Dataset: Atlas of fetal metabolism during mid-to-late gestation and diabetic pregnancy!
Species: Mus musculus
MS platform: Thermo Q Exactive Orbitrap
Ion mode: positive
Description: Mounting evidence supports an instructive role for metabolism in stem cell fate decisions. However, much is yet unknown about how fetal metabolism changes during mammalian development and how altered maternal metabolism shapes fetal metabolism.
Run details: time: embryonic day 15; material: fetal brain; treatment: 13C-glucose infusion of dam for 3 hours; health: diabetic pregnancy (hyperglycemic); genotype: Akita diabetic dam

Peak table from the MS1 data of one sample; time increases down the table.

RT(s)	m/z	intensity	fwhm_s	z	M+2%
662	144.1377	8.2e3	90	-	-
662	260.0093	7.2e3	73	-	-
665	328.0732	9.5e4	17	-	-
665	306.0739	5.0e4	21	-	-
665	175.1434	4.2e4	28	-	-
665	212.1776	2.4e4	42	-	-
665	189.1869	2.0e4	24	-	-
665	263.0858	1.9e4	14	-	-
665	402.2246	1.8e4	17	-	-
665	384.9652	1.6e4	49	-	-
665	372.0336	9.3e3	14	-	-
665	189.1664	8.9e3	17	-	-
665	178.9854	7.8e3	83	-	-
665	202.1430	7.7e3	49	-	-
665	137.1319	7.2e3	21	-	-
665	153.1267	7.2e3	111	-	-
665	189.1223	7.1e3	80	-	-
665	146.1169	6.7e3	38	-	-
665	284.1953	6.2e3	73	-	-
669	464.0789	1.1e5	17	1	9
669	344.1831	7.3e4	21	1	-
669	212.0580	6.7e4	21	-	-
669	133.1130	3.9e4	17	-	-
669	133.1030	2.1e4	14	-	-
669	486.0605	1.9e4	18	-	-
669	133.1375	1.5e4	21	-	-
669	213.1194	1.4e4	21	-	-
669	387.1377	1.0e4	21	-	-
669	154.9895	8.5e3	80	-	-
669	271.2253	8.0e3	83	-	-
669	220.1766	6.7e3	17	-	-
669	82.0140	6.6e3	24	-	-
672	155.0784	6.4e4	25	-	-
672	424.0998	6.1e4	18	-	-
672	70.0656	1.3e4	28	-	-
672	177.0859	8.8e3	35	-	-
672	196.0923	8.5e3	21	-	-
672	226.1789	6.1e3	63	-	-
676	112.0868	5.8e4	480	-	-
676	163.1070	2.5e4	31	-	-
676	133.1020	2.5e4	21	-	-
676	134.0938	2.4e4	28	-	-
676	177.0603	1.8e4	28	-	-
676	446.0818	1.4e4	18	-	-
676	332.0520	1.3e4	117	-	-
676	195.0583	9.3e3	24	-	-
676	551.9503	7.5e3	66	-	-
676	205.1537	7.3e3	14	-	-
676	275.0362	7.0e3	14	-	-
679	133.0797	4.4e4	24	-	-
679	214.6457	1.3e4	35	-	-
679	116.0569	7.9e3	21	-	-
679	274.1747	7.9e3	73	-	-
679	214.1792	5.3e3	28	-	-
683	240.9238	1.2e4	84	-	-
683	198.9424	8.6e3	77	-	-
683	112.0504	7.6e3	59	-	-
683	185.9896	6.7e3	70	-	-
683	235.1637	6.5e3	17	-	-
683	246.2417	5.8e3	32	-	-
687	142.9475	9.3e4	87	-	-
687	262.9057	1.0e4	73	-	-
690	369.2476	1.8e5	28	1	-
690	133.0603	5.9e3	28	-	-
693	598.0651	1.2e5	17	1	-
693	100.1121	5.0e4	49	-	-
693	358.0279	4.3e4	21	-	-
693	603.0214	3.9e4	17	-	-
693	212.0106	2.7e4	42	-	-
693	218.9831	2.1e4	97	-	-
693	422.0337	1.2e4	14	-	-
693	158.9213	1.2e4	80	-	-
693	161.1191	1.1e4	21	-	-
693	183.9739	6.2e3	52	-	-
693	171.1198	6.1e3	56	-	-
693	187.1069	5.9e3	56	-	-
693	231.1427	5.2e3	42	-	-
697	357.2476	1.8e5	28	1	-
697	499.0774	3.6e4	18	-	-
697	405.0075	2.1e4	17	-	-
697	625.0028	1.4e4	17	-	-
697	218.1490	1.0e4	17	-	-
697	139.1111	7.3e3	73	-	-
697	190.1309	7.2e3	14	-	-
697	354.0217	6.5e3	59	-	-
697	113.0708	6.4e3	42	-	-
697	118.0902	6.2e3	35	-	-
697	300.2001	6.1e3	52	-	-
697	129.1270	5.7e3	24	-	-
697	286.1998	5.5e3	31	-	-
697	216.1586	5.4e3	49	-	-
697	122.0961	5.0e3	21	-	-
700	185.1278	1.8e5	14	-	-
700	243.1566	1.0e5	14	-	-
700	161.1057	3.1e4	17	-	-
700	144.1013	3.1e4	42	-	-
700	161.1207	2.7e4	24	-	-
700	562.9912	1.3e4	28	-	-
700	586.9912	1.3e4	24	-	-
700	161.0724	1.1e4	17	-	-
700	161.1367	9.1e3	18	-	-
700	221.0163	8.6e3	84	-	-
700	116.1068	8.3e3	38	-	-
700	265.1493	7.7e3	14	-	-
700	303.0677	7.5e3	14	-	-
700	186.9111	6.5e3	69	-	-
700	330.2005	6.4e3	52	-	-
700	161.1161	5.8e3	21	-	-
700	314.1777	5.5e3	38	-	-
700	213.1113	5.3e3	24	-	-
700	118.0817	5.2e3	49	-	-
700	215.1565	4.9e3	21	-	-
704	372.2142	1.4e5	21	1	-
704	523.9953	7.5e4	28	1	-
704	183.1096	6.4e4	24	-	-
704	205.0916	2.9e4	21	-	-
704	162.1249	2.8e4	24	-	-
704	563.9745	2.5e4	28	-	-
704	223.0892	1.4e4	18	-	-
704	545.9774	1.3e4	31	-	-
704	164.1274	1.3e4	28	-	-
704	281.0857	1.3e4	24	-	-
704	205.1174	1.1e4	31	-	-
704	621.1907	7.5e3	28	-	-
704	205.0034	6.9e3	56	-	-
704	250.1788	6.8e3	84	-	-
704	342.1680	6.8e3	49	-	-
704	213.1839	6.5e3	28	-	-
704	330.0712	6.2e3	38	-	-
704	188.9569	6.0e3	18	-	-
704	545.9610	5.9e3	14	-	-
704	104.0669	5.3e3	28	-	-
704	299.2564	5.2e3	39	-	-
707	161.1032	1.8e4	21	-	-
707	161.1334	1.5e4	31	-	-
707	188.1384	1.4e4	21	-	-
707	585.9570	1.1e4	21	-	-
707	219.9821	1.0e4	66	-	-
707	581.0016	9.3e3	24	-	-
707	254.1600	9.0e3	35	-	-
707	244.0323	8.0e3	80	-	-
707	331.0005	6.6e3	38	-	-
711	203.0057	4.6e4	91	-	-
711	212.0637	4.5e4	28	-	-
711	164.9293	4.2e4	80	-	-
711	223.9533	2.3e4	77	-	-
711	207.1329	1.2e4	31	-	-
711	193.0010	9.6e3	108	-	-
711	143.0479	7.9e3	73	-	-
711	319.1594	6.4e3	14	-	-
715	203.9549	1.7e4	59	-	-
715	222.9197	1.4e4	66	-	-
715	212.0325	1.0e4	80	-	-
715	170.1281	5.9e3	17	-	-
717	128.9531	5.4e4	73	-	-
717	122.0060	3.6e4	80	-	-
717	137.9833	2.7e4	84	-	-
717	256.0577	2.2e4	80	-	-
717	275.0896	2.0e4	80	-	-
717	217.9491	1.9e4	87	-	-
717	168.9453	1.7e4	63	-	-
717	291.0671	1.1e4	77	-	-
717	180.9032	9.2e3	70	-	-
717	165.0697	7.8e3	91	-	-
721	325.1587	7.1e4	28	1	-
721	212.1760	4.0e4	28	-	-
721	261.1196	3.6e4	101	-	-
721	220.9240	2.3e4	80	-	-
721	347.1405	1.9e4	24	-	-
721	274.0556	1.8e4	66	-	-
721	162.9283	1.5e4	77	-	-
721	203.0519	1.3e4	56	-	-
721	162.9062	1.1e4	35	-	-
721	202.0677	1.1e4	49	-	-
721	160.1074	1.0e4	28	-	-
721	197.0077	9.7e3	70	-	-
721	487.2105	7.4e3	17	-	-
721	96.9573	7.0e3	63	-	-
721	266.9541	5.8e3	17	-	-
721	239.9631	5.7e3	52	-	-
721	274.9927	5.5e3	31	-	-
721	184.9193	5.3e3	21	-	-
721	104.0742	5.0e3	17	-	-
725	193.0940	5.4e4	63	-	-
725	209.0681	3.0e4	56	-	-
725	203.1495	3.0e4	28	-	-
725	120.9720	2.8e4	66	-	-
725	186.9433	2.5e4	63	-	-
725	144.9268	2.2e4	80	-	-
725	201.9719	2.0e4	84	-	-
725	242.9981	1.6e4	77	-	-
725	202.9208	1.6e4	63	-	-
725	354.0340	1.3e4	80	-	-
725	405.1975	1.1e4	90	-	-
725	239.9312	1.1e4	73	-	-
725	297.9588	1.0e4	56	-	-
725	290.0330	9.2e3	66	-	-
725	226.9353	8.7e3	52	-	-
725	166.9742	7.1e3	56	-	-
725	242.9058	6.8e3	49	-	-
725	215.0754	5.4e3	17	-	-
728	163.0321	1.9e4	77	-	-
728	103.1230	6.5e3	21	-	-
728	198.0963	6.0e3	35	-	-
732	136.9493	8.2e3	56	-	-
735	250.0497	1.2e5	130	1	-
735	231.0682	3.9e4	14	-	-
735	249.0660	3.5e4	14	-	-
735	289.0397	1.5e4	14	-	-
735	216.0655	1.0e4	94	-	-
735	156.9900	9.2e3	91	-	-
735	211.1685	8.1e3	87	-	-
739	315.1986	7.7e4	13	-	-
739	209.0739	7.6e4	17	-	-
739	185.0679	7.6e4	14	-	-
739	84.0810	7.0e4	10	-	-
739	251.1339	7.0e4	17	-	-
739	210.1076	5.3e4	40	-	-
739	267.1115	4.2e4	17	-	-
739	289.0519	4.1e4	17	-	-
739	212.0104	3.8e4	17	-	-
739	337.1681	3.4e4	23	-	-
739	226.0852	3.3e4	20	-	-
739	267.0702	3.3e4	14	-	-
739	267.0578	2.9e4	17	-	-
739	266.0774	2.3e4	20	-	-
739	207.0500	2.0e4	14	-	-
739	363.0448	1.7e4	40	-	-
739	136.0751	9.7e3	76	-	-
739	274.2725	8.4e3	79	-	-
742	315.1862	7.0e4	13	-	-
742	337.1804	6.0e4	13	-	-
742	340.1879	4.1e4	20	-	-
742	147.0974	3.8e4	33	-	-
742	317.2167	3.7e4	20	-	-
742	423.1807	3.3e4	17	-	-
742	399.1424	2.9e4	124	-	-
742	331.1634	2.6e4	20	-	-
742	146.9696	2.2e4	27	-	-
742	207.0911	2.1e4	27	-	-
742	185.1530	9.5e3	83	-	-
742	150.0260	8.7e3	254	-	-
745	490.1631	1.8e5	27	1	-
745	84.0810	1.1e5	20	-	-
745	129.1018	7.7e4	23	-	-
745	212.1753	5.6e4	13	-	-
745	512.1456	4.6e4	30	-	-
745	204.1334	3.7e4	23	-	-
745	260.1704	3.1e4	27	-	-
745	636.2538	2.6e4	16	-	-
745	112.0755	2.1e4	33	-	-
745	225.0890	1.6e4	30	-	-
745	74.0234	1.6e4	50	-	-
745	198.1226	1.1e4	460	-	-
745	173.1278	1.0e4	117	-	-
745	421.3197	8.0e3	104	-	-
745	217.0810	8.0e3	415	-	-
749	147.1182	1.7e5	27	-	-
749	191.1018	1.7e5	27	-	-
749	147.0654	1.3e5	13	-	-
749	147.0943	1.3e5	23	-	-
749	147.1170	1.2e5	30	-	-
749	212.0546	8.9e4	23	-	-
749	147.1359	7.7e4	20	-	-
749	147.0887	6.9e4	27	-	-
749	147.1046	6.7e4	34	-	-
749	147.1005	6.4e4	20	-	-
749	147.1269	3.8e4	23	-	-
749	147.0860	3.6e4	30	-	-
749	147.1247	3.6e4	23	-	-
749	490.1485	3.4e4	26	1	-
749	147.1218	3.3e4	27	-	-
749	212.1175	3.0e4	27	-	-
749	506.1265	2.5e4	26	-	-
749	186.1229	2.0e4	63	-	-
749	130.0695	1.6e4	17	-	-
749	212.3407	1.4e4	57	-	-
749	130.1015	1.4e4	20	-	-
749	211.8474	1.1e4	68	-	-
749	262.1422	1.1e4	480	-	-
749	157.0278	1.1e4	457	-	-
752	789.2480	2.1e5	13	1	-
752	339.1014	1.9e5	17	1	-
752	147.0643	1.6e5	23	-	-
752	276.0699	1.3e5	20	-	-
752	194.0439	1.1e5	20	-	-
752	212.1300	9.5e4	37	1	-
752	687.1075	8.7e4	23	-	-
752	286.0543	8.5e4	20	-	-
752	986.1914	7.5e4	17	-	-
752	258.0595	7.4e4	20	-	-
752	212.0128	7.2e4	13	-	-
752	681.0979	6.0e4	17	1	-
752	533.1621	5.5e4	23	-	-
752	679.2665	5.1e4	20	-	-
752	73.9023	4.8e4	14	-	-
752	811.2220	4.4e4	20	1	-
752	382.1985	3.6e4	26	-	-
752	643.1429	3.4e4	20	-	-
752	212.1362	3.2e4	46	-	-
752	212.0499	2.6e4	47	-	-
752	240.0488	2.6e4	14	-	-
752	212.0772	2.4e4	63	-	-
752	385.2424	2.3e4	27	-	-
752	80.5180	2.3e4	17	-	-
752	129.0169	2.1e4	17	-	-
752	546.1566	1.9e4	17	-	-
752	833.2058	1.8e4	20	-	-
752	208.1900	1.4e4	260	-	-
752	384.2190	1.3e4	44	-	-
752	218.1376	1.1e4	464	-	-
752	222.0387	1.1e4	17	-	-
752	505.2193	1.0e4	17	-	-
752	154.0856	8.6e3	86	-	-
752	149.0590	8.1e3	55	-	-
755	492.1800	1.0e5	17	-	-
755	353.1173	6.5e4	20	-	-
755	322.1424	5.3e4	20	-	-
755	233.1485	4.6e4	26	-	-
755	212.0726	4.4e4	27	-	-
755	571.1177	4.3e4	20	-	-
755	216.6308	2.8e4	23	-	-
755	492.1377	2.7e4	26	-	-
755	198.1115	2.4e4	33	-	-
755	367.1328	2.4e4	20	-	-
755	256.1745	2.3e4	30	-	-
755	703.0773	2.0e4	17	-	-
755	247.1771	1.8e4	30	-	-
755	262.0492	1.6e4	23	-	-
755	432.2541	1.5e4	20	-	-
755	290.2673	1.5e4	482	-	-
755	252.1560	1.4e4	14	-	-
755	166.0490	1.4e4	27	-	-
755	246.1393	1.4e4	14	-	-
755	150.0754	1.3e4	102	-	-
755	394.1871	1.1e4	50	-	-
755	196.1170	8.7e3	175	-	-
755	201.1226	8.1e3	82	-	-
758	257.1789	2.1e5	23	-	-
758	212.1271	1.4e5	67	1	-
758	385.0707	7.3e4	30	1	12
758	174.1230	6.2e4	20	-	-
758	254.1687	6.0e4	23	-	-
758	401.0481	3.9e4	30	-	-
758	212.1139	3.2e4	53	-	-
758	177.1015	3.2e4	36	-	-
758	160.0749	3.1e4	36	-	-
758	123.5939	2.5e4	20	-	-
758	342.2005	2.1e4	23	-	-
758	215.1378	1.5e4	20	-	-
758	709.0871	1.2e4	23	-	-
758	226.1066	1.1e4	51	-	-
758	201.1587	9.5e3	172	-	-
758	157.0852	9.5e3	124	-	-
758	216.1222	8.6e3	295	-	-
762	315.1567	1.5e5	40	-	-
762	212.0604	1.5e5	47	1	-
762	366.0387	1.3e5	33	1	-
762	212.1245	6.9e4	53	-	-
762	235.0792	4.2e4	371	-	-
762	229.1535	3.3e4	33	-	-
762	462.2455	2.3e4	30	-	-
762	212.0095	2.3e4	13	-	-
762	423.0296	1.9e4	26	-	-
762	442.0206	1.7e4	30	-	-
762	382.0126	1.7e4	33	-	-
762	185.0678	1.7e4	17	-	-
762	246.2242	1.1e4	20	-	-
762	459.0465	9.3e3	20	-	-
762	202.1062	7.6e3	343	-	-
765	407.0527	3.2e4	30	-	-
765	236.0720	2.6e4	491	-	-
765	464.0021	2.1e4	20	-	-
765	464.0165	1.7e4	13	-	-
765	429.0344	1.5e4	13	-	-
765	187.1070	1.0e4	78	-	-
765	270.1798	8.4e3	20	-	-
765	185.1529	8.1e3	33	-	-
765	91.0538	6.8e3	107	-	-
768	388.0202	3.2e4	20	-	-
768	289.0518	1.9e4	16	-	-
768	249.0659	1.9e4	23	-	-
768	70.0645	1.8e4	10	-	-
768	577.1256	1.1e4	30	-	-
768	341.0014	1.1e4	78	-	-
772	175.0893	1.7e5	305	-	-
772	231.0682	2.1e4	24	-	-
772	157.1693	1.9e4	74	-	-
772	244.2256	9.3e3	364	-	-
772	402.1623	8.4e3	13	-	-
772	151.0859	8.2e3	350	-	-
775	175.1100	1.6e5	27	-	-
775	175.1076	7.2e4	37	-	-
775	175.0584	5.7e4	30	-	-
775	175.1794	5.3e4	44	-	-
775	165.0667	2.4e4	426	-	-
775	200.1636	1.2e4	464	-	-
775	428.0343	9.8e3	79	-	-
775	384.2189	8.8e3	210	-	-
775	274.2723	8.5e3	47	-	-
